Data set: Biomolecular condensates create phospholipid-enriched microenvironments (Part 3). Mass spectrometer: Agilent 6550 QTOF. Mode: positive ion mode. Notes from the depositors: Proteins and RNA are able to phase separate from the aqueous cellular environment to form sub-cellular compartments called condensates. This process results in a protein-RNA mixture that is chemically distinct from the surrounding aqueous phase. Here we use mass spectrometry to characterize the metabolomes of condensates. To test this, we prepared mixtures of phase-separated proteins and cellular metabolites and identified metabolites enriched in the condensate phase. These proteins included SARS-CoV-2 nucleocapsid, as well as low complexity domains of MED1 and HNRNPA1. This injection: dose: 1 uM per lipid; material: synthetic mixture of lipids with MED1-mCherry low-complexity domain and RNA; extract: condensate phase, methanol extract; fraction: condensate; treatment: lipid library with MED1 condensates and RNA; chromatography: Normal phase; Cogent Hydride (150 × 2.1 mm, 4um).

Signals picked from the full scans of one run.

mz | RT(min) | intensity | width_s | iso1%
546.400 | 1.68 | 1.6e5 | 4 | -
596.509 | 1.68 | 1.5e5 | 3 | -
437.373 | 1.68 | 1.2e5 | 4 | -
288.252 | 1.68 | 1.0e5 | 4 | -
526.431 | 1.69 | 1.2e6 | 4 | 29
570.458 | 1.69 | 9.0e5 | 3 | 34
598.488 | 1.69 | 2.5e5 | 3 | -
512.415 | 1.69 | 2.3e5 | 3 | -
540.443 | 1.69 | 1.6e5 | 4 | -
154.085 | 1.69 | 1.3e5 | 5 | -
584.472 | 1.69 | 9.0e4 | 4 | -
614.484 | 1.71 | 5.3e5 | 5 | 33
343.259 | 1.71 | 2.9e5 | 4 | -
603.535 | 1.71 | 2.2e5 | 7 | 41
577.519 | 1.71 | 2.1e5 | 9 | 36
575.503 | 1.71 | 1.8e5 | 5 | 40
728.589 | 1.71 | 1.8e5 | 4 | -
549.488 | 1.71 | 1.7e5 | 7 | 38
642.516 | 1.71 | 1.4e5 | 4 | -
220.169 | 1.71 | 6.7e4 | 17 | -
700.557 | 1.71 | 6.6e4 | 4 | -
792.576 | 1.71 | 6.0e4 | 8 | 46
551.503 | 1.73 | 1.2e5 | 13 | 40
686.543 | 1.73 | 6.7e4 | 4 | -
257.222 | 1.73 | 4.7e4 | 4 | -
315.081 | 1.74 | 6.3e6 | 40 | 10
772.615 | 1.74 | 1.4e5 | 6 | 52
331.054 | 1.74 | 8.5e4 | 29 | -
600.469 | 1.74 | 7.9e4 | 4 | -
678.479 | 1.74 | 5.1e4 | 5 | -
658.510 | 1.77 | 3.5e5 | 6 | 35
744.583 | 1.79 | 7.8e4 | 5 | -
730.567 | 1.79 | 5.7e4 | 5 | -
722.505 | 1.79 | 5.2e4 | 5 | -
816.641 | 1.81 | 1.8e5 | 4 | 48
644.494 | 1.81 | 6.7e4 | 5 | -
150.988 | 1.82 | 5.4e4 | 14 | -
702.536 | 1.84 | 1.9e5 | 7 | 36
860.667 | 1.91 | 6.9e4 | 13 | 49
221.117 | 1.94 | 1.2e5 | 21 | 16
307.113 | 1.94 | 7.8e4 | 29 | -
277.182 | 1.96 | 6.3e4 | 21 | -
310.202 | 1.97 | 5.1e5 | 67 | -
308.207 | 1.97 | 1.3e5 | 18 | 24
325.201 | 1.97 | 1.1e5 | 31 | 29
292.190 | 1.97 | 7.1e4 | 60 | -
291.181 | 1.97 | 6.2e4 | 21 | -
311.201 | 1.99 | 1.5e5 | 11 | -
351.227 | 1.99 | 7.7e4 | 39 | 25
773.589 | 1.99 | 6.7e4 | 34 | 75
238.143 | 1.99 | 5.6e4 | 64 | -
746.562 | 2.02 | 7.0e4 | 18 | 44
311.191 | 2.04 | 1.8e5 | 25 | -
793.632 | 2.04 | 6.4e4 | 48 | -
254.051 | 2.06 | 7.3e4 | 19 | -
674.463 | 2.07 | 6.6e4 | 54 | 48
212.164 | 2.07 | 5.0e4 | 35 | -
792.628 | 2.09 | 1.1e5 | 50 | -
114.091 | 2.09 | 5.2e4 | 18 | -
146.081 | 2.12 | 2.9e5 | 14 | 8
168.102 | 2.24 | 5.6e4 | 7 | -
250.987 | 2.31 | 1.6e5 | 43 | -
208.169 | 2.37 | 1.6e5 | 18 | -
590.207 | 2.37 | 1.1e5 | 6 | 32
466.176 | 2.37 | 9.8e4 | 7 | -
573.180 | 2.37 | 9.4e4 | 6 | 34
766.559 | 2.37 | 9.2e4 | 8 | 42
276.268 | 2.37 | 7.4e4 | 10 | 23
449.149 | 2.37 | 5.3e4 | 7 | 20
603.535 | 2.39 | 3.5e5 | 11 | 44
551.504 | 2.39 | 3.5e5 | 10 | 39
549.488 | 2.39 | 1.7e5 | 10 | 38
792.577 | 2.39 | 1.3e5 | 9 | 46
775.551 | 2.39 | 5.4e4 | 10 | 46
764.544 | 2.39 | 5.0e4 | 9 | 47
563.504 | 2.39 | 4.8e4 | 11 | 41
577.520 | 2.40 | 3.8e5 | 10 | 38
516.209 | 2.40 | 1.5e5 | 14 | 28
575.504 | 2.40 | 1.5e5 | 10 | 40
248.237 | 2.40 | 9.9e4 | 9 | 22
262.253 | 2.40 | 5.9e4 | 11 | 24
378.239 | 2.40 | 5.4e4 | 6 | 28
555.293 | 2.42 | 7.4e4 | 15 | 27
220.206 | 2.44 | 9.0e4 | 7 | 18
234.221 | 2.44 | 6.8e4 | 8 | -
206.190 | 2.45 | 5.2e4 | 7 | -
332.331 | 2.45 | 5.1e4 | 5 | -
340.357 | 2.45 | 5.0e4 | 6 | -
312.326 | 2.47 | 5.8e4 | 5 | -
250.144 | 2.47 | 4.8e4 | 5 | -
284.295 | 2.49 | 6.3e4 | 6 | -
262.180 | 2.50 | 1.3e5 | 6 | 19
219.174 | 2.50 | 1.2e5 | 5 | -
266.212 | 2.52 | 1.6e5 | 6 | -
279.207 | 2.54 | 4.8e5 | 5 | 18
292.115 | 2.54 | 5.7e4 | 29 | -
295.204 | 2.55 | 6.5e4 | 12 | -
277.191 | 2.57 | 1.8e6 | 5 | 17
170.117 | 2.57 | 6.8e4 | 16 | -
293.100 | 2.64 | 1.8e7 | 29 | 13
160.061 | 2.64 | 1.7e5 | 29 | -
187.072 | 2.64 | 1.4e5 | 21 | -
159.077 | 2.64 | 7.7e4 | 24 | -
132.066 | 2.64 | 6.5e4 | 29 | -
144.065 | 2.65 | 1.9e5 | 12 | -
162.076 | 2.65 | 1.1e5 | 13 | 20
371.076 | 2.65 | 8.5e4 | 22 | -
293.174 | 2.67 | 2.3e6 | 27 | 15
294.206 | 2.67 | 2.8e5 | 32 | 18
307.114 | 2.67 | 1.2e5 | 26 | -
251.237 | 2.67 | 8.1e4 | 23 | -
930.191 | 2.67 | 5.8e4 | 151 | 36
237.113 | 2.69 | 5.0e5 | 28 | 15
225.149 | 2.69 | 4.9e4 | 23 | -
209.118 | 2.70 | 7.1e4 | 29 | -
321.130 | 2.75 | 1.1e5 | 23 | -
860.667 | 2.75 | 5.3e4 | 19 | 47
176.092 | 2.77 | 1.5e5 | 13 | -
158.082 | 2.77 | 9.1e4 | 15 | -
131.082 | 2.77 | 6.4e4 | 23 | -
192.087 | 2.78 | 4.8e4 | 15 | -
174.076 | 2.83 | 4.9e4 | 14 | -
189.087 | 2.85 | 2.3e5 | 19 | 9
195.124 | 2.87 | 2.3e5 | 11 | 11
260.167 | 2.90 | 4.8e4 | 23 | -
325.210 | 3.02 | 7.5e4 | 18 | -
790.590 | 3.02 | 5.3e4 | 33 | 44
235.101 | 3.05 | 2.0e5 | 18 | -
139.059 | 3.07 | 6.7e4 | 16 | -
904.694 | 3.08 | 5.3e4 | 23 | -
321.138 | 3.17 | 9.5e4 | 18 | -
292.122 | 3.17 | 5.0e4 | 19 | -
293.108 | 3.21 | 1.6e7 | 18 | 12
187.080 | 3.21 | 1.2e5 | 18 | -
189.095 | 3.23 | 2.8e5 | 18 | 9
160.068 | 3.23 | 1.4e5 | 19 | -
159.084 | 3.23 | 8.9e4 | 19 | -
131.089 | 3.23 | 6.3e4 | 19 | -
132.074 | 3.23 | 4.9e4 | 18 | -
307.114 | 3.28 | 7.5e4 | 173 | -
310.202 | 3.30 | 2.1e5 | 153 | -
294.179 | 3.30 | 2.1e5 | 11 | -
239.151 | 3.31 | 3.7e5 | 13 | 13
245.115 | 3.31 | 1.4e5 | 11 | -
256.177 | 3.31 | 1.0e5 | 13 | 22
293.171 | 3.36 | 1.5e6 | 326 | -
268.105 | 3.38 | 5.3e4 | 18 | -
250.130 | 3.41 | 1.0e5 | 19 | -
948.720 | 3.48 | 5.4e4 | 25 | 48
275.124 | 3.61 | 5.0e4 | 17 | -
227.176 | 3.81 | 1.8e5 | 21 | 16
247.093 | 3.81 | 5.6e4 | 274 | -
220.170 | 3.86 | 4.9e4 | 107 | -
300.202 | 3.88 | 3.3e5 | 20 | 16
283.176 | 3.88 | 2.1e5 | 18 | 16
131.082 | 3.88 | 7.7e4 | 179 | -
189.087 | 3.94 | 3.3e5 | 278 | -
159.077 | 3.94 | 1.1e5 | 189 | -
293.100 | 3.96 | 1.7e7 | 301 | 13
187.072 | 3.96 | 1.5e5 | 309 | -
295.104 | 4.04 | 3.6e5 | 295 | -
294.209 | 4.52 | 1.3e5 | 4 | -
160.061 | 4.55 | 1.5e5 | 300 | -
344.229 | 4.57 | 4.4e5 | 22 | 17
327.202 | 4.60 | 7.9e4 | 23 | -
265.140 | 4.90 | 7.5e4 | 18 | -
294.209 | 4.98 | 1.4e5 | 7 | -
744.554 | 5.30 | 7.0e4 | 24 | 47
388.255 | 5.33 | 3.8e5 | 18 | 18
716.523 | 5.35 | 9.4e4 | 22 | 42
294.204 | 5.43 | 1.3e5 | 8 | -
718.537 | 5.43 | 5.1e4 | 24 | 44
690.507 | 5.46 | 1.0e5 | 20 | 43
294.209 | 5.55 | 1.3e5 | 7 | -
292.114 | 5.56 | 8.1e4 | 81 | -
571.431 | 5.78 | 7.3e4 | 15 | 62
1124.824 | 5.79 | 4.8e4 | 14 | 63
432.281 | 5.98 | 3.0e5 | 15 | 20
294.209 | 6.11 | 1.2e5 | 14 | -
593.443 | 6.16 | 9.8e4 | 14 | 68
321.130 | 6.28 | 1.8e5 | 14 | 14
210.080 | 6.41 | 6.4e4 | 8 | -
476.307 | 6.49 | 2.3e5 | 12 | 22
615.456 | 6.52 | 1.2e5 | 13 | 65
453.344 | 6.66 | 1.4e5 | 11 | 26
601.441 | 6.67 | 5.1e4 | 14 | 72
279.207 | 6.75 | 2.3e5 | 63 | 17
637.470 | 6.85 | 1.3e5 | 13 | 74
141.066 | 6.90 | 4.8e4 | 15 | -
520.333 | 6.97 | 1.4e5 | 12 | 26
623.454 | 6.99 | 5.3e4 | 12 | 68
143.082 | 7.08 | 6.3e4 | 273 | -
295.201 | 7.08 | 5.1e4 | 158 | -
659.483 | 7.15 | 1.3e5 | 13 | 71
921.244 | 7.17 | 1.1e5 | 17 | 33
317.057 | 7.17 | 6.5e4 | 19 | -
278.195 | 7.22 | 2.5e5 | 66 | -
134.081 | 7.23 | 1.5e5 | 12 | -
277.192 | 7.27 | 1.5e6 | 64 | -
645.467 | 7.28 | 5.1e4 | 13 | 73
